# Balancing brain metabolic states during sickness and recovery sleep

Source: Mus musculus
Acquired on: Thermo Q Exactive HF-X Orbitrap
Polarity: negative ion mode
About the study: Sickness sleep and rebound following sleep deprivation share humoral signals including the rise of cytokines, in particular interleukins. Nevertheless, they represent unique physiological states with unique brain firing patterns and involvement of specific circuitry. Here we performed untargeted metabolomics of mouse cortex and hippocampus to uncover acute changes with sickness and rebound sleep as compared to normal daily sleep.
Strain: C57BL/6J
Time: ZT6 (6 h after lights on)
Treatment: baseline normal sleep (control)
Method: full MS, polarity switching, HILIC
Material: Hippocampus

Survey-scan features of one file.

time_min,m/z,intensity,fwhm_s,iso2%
19.59,128.0351,9.9e6,6,-
19.67,128.0350,1.0e7,7,-
19.67,94.9804,8.2e6,13,-
19.90,128.0350,1.0e7,5,-
19.90,94.9803,8.4e6,16,-
19.98,128.0350,9.4e6,6,-
20.00,94.9803,8.1e6,13,-
20.11,128.0349,1.1e7,23,-
20.17,94.9804,6.9e6,7,-
20.26,115.0762,5.0e6,6,-
20.32,94.9804,6.7e6,6,-
20.44,94.9804,6.8e6,5,-
20.53,94.9803,6.6e6,8,-
20.65,94.9804,6.4e6,7,-
20.72,128.0350,8.5e6,9,-
20.88,128.0350,8.5e6,22,-
20.88,94.9803,6.8e6,9,-
21.14,94.9804,6.5e6,7,-
21.18,94.9803,7.2e6,11,-
21.35,94.9803,7.4e6,15,-
21.47,115.0761,5.3e6,25,-
21.47,91.0218,5.1e6,25,-
21.66,94.9803,7.3e6,21,-
21.72,128.0350,6.7e6,19,-
21.87,91.0218,5.3e6,7,-
21.95,94.9803,7.1e6,13,-
21.95,91.0218,5.8e6,26,-
22.02,128.0350,6.3e6,8,-
22.16,94.9804,6.9e6,7,-
22.23,115.0761,5.5e6,8,-
22.25,94.9803,6.8e6,13,-
22.46,115.0761,5.6e6,5,-
22.50,91.0218,6.1e6,8,-
22.63,94.9803,6.8e6,16,-
22.65,128.0350,5.8e6,11,-
22.71,128.0350,5.7e6,11,-
22.75,91.0218,5.5e6,11,-
22.75,115.0762,5.1e6,7,-
22.88,128.0350,5.3e6,5,-
22.92,94.9803,6.9e6,6,-
22.92,128.0350,5.5e6,10,-
23.09,128.0350,5.2e6,7,-
23.15,94.9804,6.9e6,9,-
23.24,91.0218,6.1e6,9,-
23.32,115.0761,5.6e6,6,-
23.43,128.0350,5.2e6,6,-
23.45,91.0218,6.1e6,9,-
23.49,128.0349,5.0e6,5,-
23.53,91.0218,6.2e6,6,-
23.53,157.1230,5.2e6,109,-
23.55,94.9804,7.1e6,7,-
23.57,91.0219,5.5e6,9,-
23.62,94.9803,7.4e6,7,-
23.62,128.0349,5.1e6,11,-
23.66,94.9804,6.6e6,5,-
23.74,94.9804,7.2e6,5,-
23.93,91.0218,6.5e6,9,-
24.00,94.9804,7.6e6,9,-
24.00,91.0219,6.4e6,10,-
24.23,166.0539,6.6e6,171,-
24.25,94.9804,7.4e6,6,-
24.27,115.0762,5.3e6,11,-
24.35,94.9804,7.4e6,7,-
24.38,94.9804,7.6e6,7,-
24.38,166.0539,6.6e6,7,-
24.40,91.0219,6.3e6,24,-
24.55,106.0408,5.2e6,3,-
24.61,94.9804,7.8e6,13,-
24.71,91.0218,6.3e6,5,-
24.74,166.0539,7.1e6,24,-
24.84,91.0219,6.7e6,23,-
24.93,94.9804,8.1e6,11,-
25.01,166.0539,7.7e6,16,-
25.01,115.0761,5.6e6,15,-
25.07,91.0218,6.5e6,18,-
25.09,94.9803,7.8e6,8,-
25.18,94.9804,8.1e6,7,-
25.18,166.0539,7.5e6,11,-
25.26,91.0219,6.3e6,5,-
25.28,94.9803,8.3e6,10,-
25.31,166.0539,8.1e6,13,-
25.31,91.0218,6.5e6,10,-
25.31,115.0761,5.5e6,10,-
25.50,115.0761,5.3e6,8,-
25.52,94.9804,8.3e6,7,-
25.52,91.0219,6.5e6,9,-
25.68,166.0539,8.5e6,16,-
25.69,94.9803,8.4e6,16,-
25.77,166.0538,8.5e6,7,-
25.87,94.9803,8.3e6,6,-
25.87,166.0539,8.2e6,10,-
25.87,91.0218,6.6e6,15,-
